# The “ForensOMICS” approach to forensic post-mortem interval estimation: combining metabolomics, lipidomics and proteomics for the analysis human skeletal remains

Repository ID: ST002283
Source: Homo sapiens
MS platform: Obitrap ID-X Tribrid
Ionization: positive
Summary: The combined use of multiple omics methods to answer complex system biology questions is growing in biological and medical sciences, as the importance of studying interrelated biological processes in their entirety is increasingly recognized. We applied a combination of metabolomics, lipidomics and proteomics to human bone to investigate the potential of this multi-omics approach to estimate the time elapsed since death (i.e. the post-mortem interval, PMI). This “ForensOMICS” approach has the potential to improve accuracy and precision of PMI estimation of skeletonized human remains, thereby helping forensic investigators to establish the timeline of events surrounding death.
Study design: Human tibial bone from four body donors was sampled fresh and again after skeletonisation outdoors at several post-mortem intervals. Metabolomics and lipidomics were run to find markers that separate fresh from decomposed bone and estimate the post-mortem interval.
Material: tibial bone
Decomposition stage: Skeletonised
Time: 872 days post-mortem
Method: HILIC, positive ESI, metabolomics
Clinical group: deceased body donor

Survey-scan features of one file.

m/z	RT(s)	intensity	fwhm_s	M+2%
173.4592	2	1.6e5	4	-
328.2319	3	6.2e4	3	-
173.4599	8	2.0e5	2	-
837.0883	10	5.7e4	6	-
173.0778	10	4.0e4	12	-
613.0924	14	4.4e4	3	-
173.4594	16	1.4e5	6	-
173.4582	20	8.2e4	4	-
626.3950	21	4.4e4	4	-
534.7196	22	4.3e4	11	-
173.4609	24	2.0e5	8	-
835.5831	29	2.1e5	10	-
525.0414	32	5.6e4	4	-
754.4724	32	5.3e4	18	-
173.4587	34	1.3e5	2	-
863.5339	36	4.9e4	4	-
519.3754	36	3.9e4	8	-
611.7200	36	4.3e4	5	-
519.0410	39	8.9e4	5	-
479.6421	39	6.0e4	3	-
640.7370	41	3.9e4	18	-
508.9927	42	9.0e4	5	-
779.0464	42	4.6e4	11	-
644.4564	42	4.1e4	20	-
626.3955	42	4.0e4	10	-
430.2635	42	3.9e4	5	-
173.4598	43	2.0e5	4	-
538.3435	43	6.2e4	6	-
844.5843	46	3.9e4	18	-
469.8615	46	6.2e4	8	-
864.0354	47	4.9e4	11	-
627.0998	47	4.9e4	9	-
655.0775	47	4.4e4	7	-
130.1626	47	4.0e4	11	-
423.7759	48	4.2e4	8	-
721.5046	51	1.1e5	5	-
593.0865	51	9.2e4	5	-
858.5999	51	7.3e4	6	-
820.0099	51	6.7e4	6	-
729.5895	51	5.6e4	5	-
305.1561	51	5.3e4	6	-
680.8042	51	5.0e4	10	-
902.6252	51	4.6e4	5	-
492.3760	51	4.2e4	9	-
732.4587	51	4.2e4	15	-
528.9061	51	4.1e4	6	-
641.7749	51	3.9e4	3	-
775.9840	52	8.5e4	3	-
625.7269	53	6.3e4	17	-
489.8142	53	4.2e4	8	-
842.0227	53	4.3e4	5	-
543.3384	53	4.0e4	5	-
534.7187	54	5.2e4	6	-
602.9423	54	4.7e4	15	-
776.4836	54	4.7e4	62	-
564.0700	54	4.5e4	21	-
533.8407	61	6.2e4	4	-
640.7369	62	5.1e4	11	-
173.4601	66	1.8e5	4	-
651.1188	67	5.1e4	5	-
416.2847	68	6.2e4	5	-
460.3107	68	5.8e4	10	-
717.5207	68	5.7e4	5	-
585.4428	68	5.4e4	5	-
607.9582	68	5.1e4	4	-
739.5345	68	4.7e4	11	-
798.4988	68	4.4e4	12	-
284.2058	68	7.5e4	26	-
695.5080	68	4.0e4	25	-
145.0966	70	3.4e5	26	-
328.2319	70	1.1e5	13	-
372.2588	70	9.6e4	5	-
673.4945	70	6.3e4	8	-
240.1797	70	6.1e4	13	-
422.3834	70	5.8e4	6	-
466.4092	70	5.3e4	6	-
582.5914	70	5.0e4	12	-
789.6101	70	4.7e4	9	-
629.4688	70	4.5e4	18	-
378.3576	70	4.2e4	21	-
430.2637	70	4.0e4	16	-
797.9969	74	6.4e4	26	-
863.5346	74	4.9e4	9	-
173.4611	74	2.3e5	2	-
597.0448	74	5.1e4	8	-
145.0966	75	3.3e5	22	-
467.8020	75	4.3e4	11	-
640.4019	75	4.2e4	19	-
483.8771	76	1.4e5	3	-
749.0360	76	1.4e5	5	-
471.7946	76	1.1e5	10	-
555.8536	76	1.0e5	2	-
731.9580	76	1.0e5	13	-
614.4817	76	8.4e4	3	-
841.5209	76	7.2e4	5	-
139.1225	76	6.0e4	30	-
564.0693	76	5.1e4	5	-
453.7842	76	4.4e4	5	-
474.2896	76	4.2e4	7	-
864.0365	76	4.2e4	11	-
519.3755	76	4.0e4	9	-
651.4545	82	4.4e4	23	-
525.0412	82	4.5e4	21	-
644.4559	82	4.0e4	5	-
543.3384	83	4.1e4	14	-
173.4608	86	2.1e5	3	-
607.7619	87	5.7e4	14	-
173.4591	89	1.2e5	5	-
611.3861	89	5.9e4	10	-
841.5206	90	5.0e4	6	-
173.4616	91	1.0e5	8	-
637.1127	92	4.6e4	6	-
491.2908	94	1.2e5	4	-
627.0998	94	3.9e4	7	-
655.0770	95	4.7e4	5	-
776.2300	96	5.1e4	5	-
758.2195	96	3.8e5	5	59
833.2386	96	1.3e5	5	-
834.2364	96	1.2e5	4	-
906.2562	96	1.2e5	4	70
702.2121	96	8.8e4	3	-
794.6102	96	4.4e4	5	-
686.4369	97	3.9e5	5	-
750.4049	97	3.7e5	4	56
832.2380	97	1.4e5	6	-
644.4899	97	1.2e5	4	-
750.5199	97	1.0e5	5	-
980.2761	97	8.5e4	3	94
701.4077	97	6.6e4	4	-
152.3276	97	4.5e4	4	-
934.6370	98	5.1e5	6	-
173.4592	98	4.3e5	4	-
666.4622	98	4.2e5	7	-
792.6027	98	2.8e5	7	-
628.1929	98	1.0e5	3	-
643.1489	98	6.7e4	3	-
766.6520	98	6.6e4	4	-
149.2168	98	6.1e4	3	-
694.4931	98	4.6e4	3	-
764.5713	98	4.3e4	4	-
764.5342	98	4.0e4	4	-
623.3842	98	1.1e5	4	-
580.4762	98	6.7e4	3	-
607.3894	99	1.4e5	4	-
478.4095	99	9.6e4	3	-
554.1742	99	9.5e4	3	-
607.0927	99	9.5e4	3	-
737.4998	99	8.8e4	4	-
149.4362	99	5.9e4	3	-
177.1264	99	4.8e4	3	-
637.5492	99	3.6e5	2	-
622.5384	99	3.0e5	2	-
520.3535	99	2.4e5	2	-
736.5409	99	1.9e5	7	-
793.6063	99	1.6e5	6	-
950.6342	99	1.3e5	3	-
522.4354	99	1.1e5	2	-
371.1006	99	7.9e4	3	-
170.1225	99	7.8e4	4	-
696.4733	99	7.7e4	3	-
170.1180	99	7.1e4	4	-
629.1932	99	6.8e4	3	-
536.4509	99	6.7e4	2	-
165.8656	99	6.6e4	5	-
165.8616	99	6.2e4	5	-
526.4611	99	6.1e4	3	-
679.4470	99	6.0e4	4	-
519.3712	99	6.0e4	3	-
586.4377	100	4.1e5	6	-
603.4939	100	1.2e5	3	-
403.2320	100	3.8e5	3	-
756.0300	100	3.4e5	3	-
638.5204	100	2.9e5	3	-
654.5154	100	2.3e5	4	-
489.3128	100	1.1e5	3	-
570.5065	101	4.8e5	4	-
173.1166	101	3.2e5	13	-
758.5963	102	5.1e5	5	-
317.2677	102	5.0e5	5	-
689.4894	102	5.0e5	5	-
814.6227	102	5.0e5	4	-
858.6485	102	4.9e5	3	-
598.5118	102	4.8e5	7	-
600.4821	102	4.8e5	6	-
946.7017	102	4.8e5	4	-
563.4276	102	4.7e5	4	-
844.6702	102	4.6e5	4	-
675.4652	102	4.6e5	4	-
770.5967	102	4.5e5	4	-
791.5571	102	4.5e5	8	-
742.5655	102	4.4e5	4	-
874.6430	102	4.4e5	4	-
538.4451	102	4.4e5	4	-
533.4550	102	4.4e5	4	-
389.3624	102	4.3e5	3	-
990.7265	102	4.3e5	4	-
645.9656	102	4.2e5	5	-
522.4716	102	4.0e5	4	-
588.4605	102	4.0e5	9	-
635.4811	102	4.0e5	6	-
531.4401	102	3.9e5	5	-
491.4298	102	3.8e5	4	-
597.4486	102	3.8e5	6	-
724.5132	102	3.6e5	9	-
469.3859	102	3.5e5	2	-
397.3290	102	3.4e5	5	-
649.4619	102	3.3e5	4	-
624.5400	102	3.3e5	5	-
478.4455	102	3.3e5	4	-
312.3254	102	3.2e5	4	-
835.5832	102	3.2e5	3	-
406.3886	102	3.2e5	2	-
477.4133	102	3.1e5	2	-
454.3885	102	3.0e5	6	-
888.6964	102	3.0e5	3	-
874.6822	102	3.0e5	2	-
830.6168	102	2.9e5	6	-
505.4238	102	2.7e5	2	-
992.7397	102	2.6e5	3	-
770.5495	102	2.6e5	3	-
682.5448	102	2.5e5	4	-
813.5706	102	2.4e5	4	-
726.6071	102	2.4e5	3	-
350.3408	102	2.4e5	5	-
379.3205	102	2.3e5	6	-
770.6331	102	2.2e5	5	-
118.0858	102	2.1e5	4	-
284.2940	102	2.0e5	3	-
570.9210	102	2.0e5	5	-
304.2990	102	1.9e5	3	-
463.3983	102	2.9e5	4	-
698.5399	102	2.4e5	5	-
731.4561	102	1.7e5	4	-
191.1424	103	3.4e5	5	-
556.4561	103	3.0e5	4	-
592.9345	103	2.8e5	4	-
636.5172	103	1.9e5	5	-
347.2569	103	4.7e5	3	-
347.3149	103	4.5e5	4	-
154.1221	103	4.4e5	5	-
598.4656	103	3.6e5	8	-
208.1688	103	3.4e5	3	-
334.3096	103	3.3e5	4	-
452.3738	103	2.4e5	3	-
453.3571	103	2.2e5	9	-
468.3675	104	5.1e5	7	-
333.1818	104	4.9e5	4	-
412.3417	104	4.1e5	6	-
378.3576	104	4.1e5	6	-
632.5594	104	3.7e5	5	-
430.3306	104	3.6e5	4	-
554.4874	104	3.5e5	2	-
161.1319	104	3.4e5	6	-
163.1476	104	3.3e5	6	-
341.2874	104	3.3e5	6	-
680.9864	104	2.9e5	6	-
582.4705	104	2.8e5	6	-
211.1686	104	2.6e5	3	-
149.1319	104	2.4e5	12	-
383.3149	104	2.4e5	5	-
282.2783	104	2.3e5	4	-
271.2256	104	2.2e5	5	-
323.2110	104	2.2e5	3	-
423.3863	104	2.1e5	3	-
565.4439	104	2.1e5	7	-
567.4602	104	2.0e5	4	-
370.2948	104	4.3e5	9	-
410.3258	104	4.1e5	14	-
614.9475	104	3.5e5	5	-
364.3414	104	3.5e5	6	-
151.0959	104	3.0e5	3	-
463.3776	104	2.8e5	4	-
354.2830	104	2.5e5	3	-
636.9605	104	2.5e5	6	-
519.4037	104	2.3e5	5	-
393.2993	104	1.8e5	5	-
493.3876	105	2.8e5	7	-
622.4399	105	2.8e5	7	-
336.3099	105	2.5e5	3	-
377.3046	106	2.8e5	6	-
305.2677	106	2.6e5	4	-
241.1942	106	5.1e5	8	-
622.4661	106	4.7e5	7	-
514.3720	106	4.6e5	7	-
733.5438	106	4.2e5	8	-
689.5161	106	4.2e5	3	-
399.3077	106	4.1e5	4	-
654.4547	106	3.3e5	9	-
600.4270	106	3.2e5	9	-
645.4898	106	3.0e5	5	-
616.4778	106	2.8e5	6	-
630.5260	106	2.8e5	9	-
672.4085	107	5.0e5	5	-
300.2886	107	4.8e5	5	-
394.2944	107	4.8e5	14	-
606.4414	107	4.8e5	9	-
358.2944	107	4.7e5	10	-
396.2736	107	4.6e5	11	-
334.2365	107	4.6e5	2	-
439.3408	107	4.5e5	9	-
251.2361	107	4.3e5	6	-
421.3516	107	4.1e5	2	-
295.2454	107	4.1e5	5	-
296.2573	107	4.1e5	3	-
370.3312	107	4.0e5	7	-
864.5228	107	3.9e5	5	-
628.3825	107	3.8e5	5	-
398.3260	107	3.8e5	7	-
540.3876	107	3.7e5	11	-
189.1115	107	3.7e5	7	-
620.4494	107	3.7e5	6	-
362.2679	107	3.7e5	7	-
471.3660	107	3.7e5	7	-
458.3473	107	3.6e5	7	-
466.3516	107	3.6e5	10	-
247.2413	107	3.5e5	6	-
644.4558	107	3.4e5	5	-
711.5023	107	3.3e5	6	-
813.5703	107	3.3e5	5	-
820.4975	107	3.2e5	2	-
473.3436	107	3.2e5	4	-
464.3359	107	3.2e5	4	-
562.4895	107	3.1e5	4	-
307.2622	107	3.1e5	16	-
406.2948	107	3.1e5	6	-
442.3521	107	3.1e5	7	-
425.3256	107	3.1e5	4	-
456.3675	107	3.0e5	10	-
133.1007	107	3.0e5	9	-
661.4840	107	2.9e5	8	-
457.3502	107	2.9e5	5	-
298.2730	107	2.9e5	10	-
472.3625	107	2.8e5	7	-
657.4745	107	2.8e5	11	-
420.3095	107	2.8e5	3	-
469.3510	107	2.8e5	2	-
302.2316	107	2.6e5	4	-
177.1268	107	2.4e5	7	-
292.2261	107	3.9e5	6	-
125.0956	107	3.6e5	7	-
542.4038	107	3.5e5	7	-
135.1163	107	2.7e5	10	-
291.2521	107	2.5e5	4	-
688.4806	107	2.3e5	6	-
181.1216	107	2.3e5	5	-
734.0182	107	1.9e5	5	-
484.3621	108	4.7e5	7	-
486.3420	108	3.7e5	5	-
151.1111	108	3.6e5	14	-
336.2523	108	3.5e5	5	-
908.5488	108	3.4e5	4	-
255.2310	108	3.1e5	6	-
533.4545	108	3.1e5	3	-
473.3619	108	2.7e5	5	-
563.4282	108	2.7e5	4	-
586.4462	108	2.5e5	5	-
521.3454	108	2.5e5	6	-
322.2359	108	2.2e5	5	-
397.2939	108	2.1e5	8	-
610.4723	108	5.0e5	8	-
538.3724	108	4.9e5	7	-
488.3579	108	4.0e5	6	-
411.3099	108	3.8e5	6	-
724.5102	108	3.8e5	3	-
382.2946	108	3.6e5	14	-
364.2455	108	3.1e5	5	-
380.2791	108	3.0e5	11	-
532.3832	108	2.9e5	5	-
517.3693	108	2.7e5	4	-
223.1685	108	2.5e5	5	-
435.3457	108	2.2e5	9	-
297.2050	108	1.8e5	3	-
428.2996	109	4.5e5	7	-
213.1478	109	3.9e5	6	-
377.1810	109	3.7e5	5	-
320.2205	109	2.6e5	7	-
437.3252	110	5.0e5	7	-
793.5616	110	4.8e5	2	-
997.6967	110	4.7e5	3	-
444.3314	110	4.4e5	12	-
953.6723	110	4.2e5	3	-
705.5109	110	4.0e5	10	-
837.5879	110	3.7e5	5	-
618.4343	110	3.7e5	8	-
307.2370	110	3.6e5	5	-
185.1165	110	3.4e5	7	-
893.5420	110	3.2e5	7	-
639.4658	110	3.2e5	10	-
760.5751	110	2.9e5	5	-
621.4336	110	2.7e5	11	-
440.3361	110	2.7e5	13	-
672.4661	110	2.5e5	4	-
443.3184	110	2.1e5	3	-
498.3782	110	2.1e5	8	-
996.6008	110	2.0e5	6	-
587.4286	110	4.8e5	11	-
672.5238	110	4.7e5	5	-
383.2787	110	3.8e5	6	-
284.2210	110	3.8e5	10	-
703.5367	110	3.2e5	6	-
